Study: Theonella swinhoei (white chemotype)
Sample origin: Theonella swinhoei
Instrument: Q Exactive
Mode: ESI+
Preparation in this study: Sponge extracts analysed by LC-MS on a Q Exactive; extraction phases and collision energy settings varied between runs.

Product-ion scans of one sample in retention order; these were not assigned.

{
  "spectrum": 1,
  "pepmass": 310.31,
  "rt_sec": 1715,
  "mz_array": [88.022, 116.053, 148.025, 149.023],
  "intensity_array": [18, 100, 10, 3]
}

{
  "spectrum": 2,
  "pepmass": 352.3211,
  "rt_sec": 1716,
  "mz_array": [57.071, 67.055, 69.071, 81.071, 83.086, 95.086, 97.102, 109.102, 185.063, 311.189],
  "intensity_array": [39, 47, 43, 94, 43, 100, 34, 59, 34, 47]
}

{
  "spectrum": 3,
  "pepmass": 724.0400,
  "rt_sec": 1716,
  "mz_array": [389.250, 447.293, 463.266, 505.335, 521.308, 563.377, 579.350, 621.418, 637.393, 679.461],
  "intensity_array": [78, 100, 52, 95, 49, 82, 59, 87, 57, 70]
}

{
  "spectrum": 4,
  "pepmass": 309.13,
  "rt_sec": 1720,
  "mz_array": [146.996, 149.023, 150.027, 165.007, 177.055, 191.023, 197.078, 250.178, 293.179, 309.131],
  "intensity_array": [4, 100, 12, 5, 14, 7, 5, 4, 4, 20]
}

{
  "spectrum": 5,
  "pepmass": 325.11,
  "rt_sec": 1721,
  "mz_array": [95.086, 98.985, 149.023, 174.992, 177.992, 285.173, 303.184],
  "intensity_array": [3, 100, 7, 18, 3, 4, 4]
}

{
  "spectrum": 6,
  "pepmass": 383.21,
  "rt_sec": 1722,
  "mz_array": [293.178, 295.193, 310.205, 311.189, 312.192, 313.204, 321.209, 331.215, 339.220, 341.236],
  "intensity_array": [40, 17, 10, 86, 16, 100, 15, 47, 30, 17]
}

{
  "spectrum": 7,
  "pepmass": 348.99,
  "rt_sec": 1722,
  "mz_array": [98.985, 109.102, 113.060, 143.053, 185.063, 186.066, 227.200, 231.053, 275.153, 313.205],
  "intensity_array": [5, 4, 4, 8, 100, 10, 11, 4, 6, 8]
}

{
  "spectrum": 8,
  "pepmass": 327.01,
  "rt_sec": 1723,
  "mz_array": [98.985, 174.992, 217.048, 311.189],
  "intensity_array": [100, 13, 10, 4]
}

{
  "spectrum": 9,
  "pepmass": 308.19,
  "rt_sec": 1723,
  "mz_array": [149.023, 150.027, 177.055, 191.023, 237.028],
  "intensity_array": [100, 10, 17, 6, 3]
}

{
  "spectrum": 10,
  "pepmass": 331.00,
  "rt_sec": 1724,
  "mz_array": [98.985, 119.086, 174.992, 176.989, 217.047, 240.268, 245.069, 263.080, 313.204, 329.172],
  "intensity_array": [100, 9, 6, 6, 12, 11, 11, 6, 23, 23]
}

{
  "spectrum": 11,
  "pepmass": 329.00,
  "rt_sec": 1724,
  "mz_array": [98.985, 174.992, 176.989, 217.047, 285.173, 303.184, 311.189, 313.204],
  "intensity_array": [100, 10, 4, 9, 4, 4, 3, 13]
}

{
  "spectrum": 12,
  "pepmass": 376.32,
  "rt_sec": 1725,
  "mz_array": [227.200, 228.204, 245.070, 263.080, 285.173, 303.184, 314.208, 333.250, 374.303, 376.317],
  "intensity_array": [100, 15, 21, 11, 10, 13, 9, 9, 98, 100]
}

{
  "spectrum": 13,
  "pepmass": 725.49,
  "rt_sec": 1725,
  "mz_array": [389.250, 447.293, 463.265, 505.335, 563.377, 579.349, 621.419, 637.391, 679.459, 725.493],
  "intensity_array": [75, 84, 42, 84, 80, 40, 63, 38, 55, 100]
}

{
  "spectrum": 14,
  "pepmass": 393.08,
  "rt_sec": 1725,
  "mz_array": [149.023, 150.027, 167.034, 227.200, 228.204, 391.299],
  "intensity_array": [100, 14, 7, 45, 8, 4]
}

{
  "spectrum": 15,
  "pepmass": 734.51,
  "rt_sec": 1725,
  "mz_array": [309.203, 395.165, 405.224, 463.266, 521.308, 522.311, 579.351, 580.351, 637.392, 695.435],
  "intensity_array": [37, 39, 50, 94, 100, 33, 97, 40, 97, 88]
}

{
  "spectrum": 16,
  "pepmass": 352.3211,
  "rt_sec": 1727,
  "mz_array": [57.071, 67.055, 69.071, 81.071, 83.086, 95.086, 97.102, 109.102, 123.117, 311.189],
  "intensity_array": [42, 50, 45, 98, 41, 100, 34, 60, 33, 55]
}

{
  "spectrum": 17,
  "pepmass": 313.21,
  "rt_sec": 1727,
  "mz_array": [88.022, 116.053, 148.025, 161.096, 203.023, 245.070, 263.080, 293.179, 295.193, 311.189],
  "intensity_array": [21, 100, 8, 8, 8, 21, 13, 13, 9, 25]
}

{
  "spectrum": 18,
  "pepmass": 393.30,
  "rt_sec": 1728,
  "mz_array": [133.086, 149.023, 195.123, 227.200, 228.204, 393.296],
  "intensity_array": [4, 24, 5, 100, 13, 11]
}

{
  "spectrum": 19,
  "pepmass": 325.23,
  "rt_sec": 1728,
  "mz_array": [98.985, 149.023, 174.992, 285.172],
  "intensity_array": [100, 8, 16, 4]
}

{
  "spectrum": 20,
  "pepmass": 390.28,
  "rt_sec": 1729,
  "mz_array": [149.023, 150.027, 167.034, 227.200, 231.054, 249.064, 285.009, 299.189, 355.070, 388.284],
  "intensity_array": [100, 8, 7, 14, 21, 11, 10, 7, 9, 8]
}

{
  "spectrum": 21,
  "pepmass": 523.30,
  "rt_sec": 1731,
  "mz_array": [227.200, 228.204, 445.309, 523.303],
  "intensity_array": [100, 16, 4, 18]
}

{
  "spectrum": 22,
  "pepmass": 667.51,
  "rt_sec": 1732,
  "mz_array": [217.047, 283.263, 309.203, 311.294, 313.204, 321.210, 329.172, 330.175, 339.220, 665.415],
  "intensity_array": [10, 11, 5, 12, 6, 6, 100, 24, 9, 6]
}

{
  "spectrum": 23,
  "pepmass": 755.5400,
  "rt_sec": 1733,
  "mz_array": [389.251, 447.293, 463.265, 505.334, 563.376, 621.419, 637.392, 679.460, 737.504, 753.475],
  "intensity_array": [82, 80, 34, 75, 73, 64, 34, 62, 59, 100]
}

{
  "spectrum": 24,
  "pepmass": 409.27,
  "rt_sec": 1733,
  "mz_array": [149.023, 227.200, 228.204, 250.178, 251.022, 269.033, 319.194, 321.209, 337.204, 339.220],
  "intensity_array": [17, 63, 10, 20, 16, 21, 12, 46, 9, 100]
}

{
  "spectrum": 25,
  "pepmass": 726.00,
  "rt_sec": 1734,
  "mz_array": [309.203, 313.200, 374.303, 389.250, 441.297, 447.292, 505.335, 563.377, 621.418, 679.459],
  "intensity_array": [72, 43, 39, 85, 49, 100, 93, 85, 82, 66]
}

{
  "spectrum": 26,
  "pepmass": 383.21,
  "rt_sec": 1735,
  "mz_array": [293.178, 295.192, 310.206, 311.189, 312.192, 313.204, 321.209, 331.215, 339.220, 341.235],
  "intensity_array": [39, 17, 7, 89, 14, 100, 13, 47, 27, 10]
}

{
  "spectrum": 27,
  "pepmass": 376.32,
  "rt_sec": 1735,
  "mz_array": [227.200, 245.070, 261.042, 286.011, 287.008, 288.006, 289.006, 355.882, 374.303, 376.318],
  "intensity_array": [11, 1, 1, 2, 5, 5, 1, 1, 16, 100]
}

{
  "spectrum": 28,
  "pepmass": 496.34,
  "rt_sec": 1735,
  "mz_array": [184.073, 227.201, 228.204, 410.270],
  "intensity_array": [16, 100, 17, 3]
}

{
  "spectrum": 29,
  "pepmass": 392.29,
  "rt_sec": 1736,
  "mz_array": [133.086, 149.023, 150.027, 167.034, 195.123, 227.200, 262.177, 269.033, 313.205, 390.299],
  "intensity_array": [10, 100, 11, 8, 11, 92, 7, 4, 5, 12]
}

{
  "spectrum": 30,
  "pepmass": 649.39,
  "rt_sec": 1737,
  "mz_array": [309.203, 310.207, 311.209, 312.326, 313.207, 339.219, 360.324, 394.300, 647.432, 649.391],
  "intensity_array": [61, 34, 5, 3, 3, 2, 3, 2, 12, 100]
}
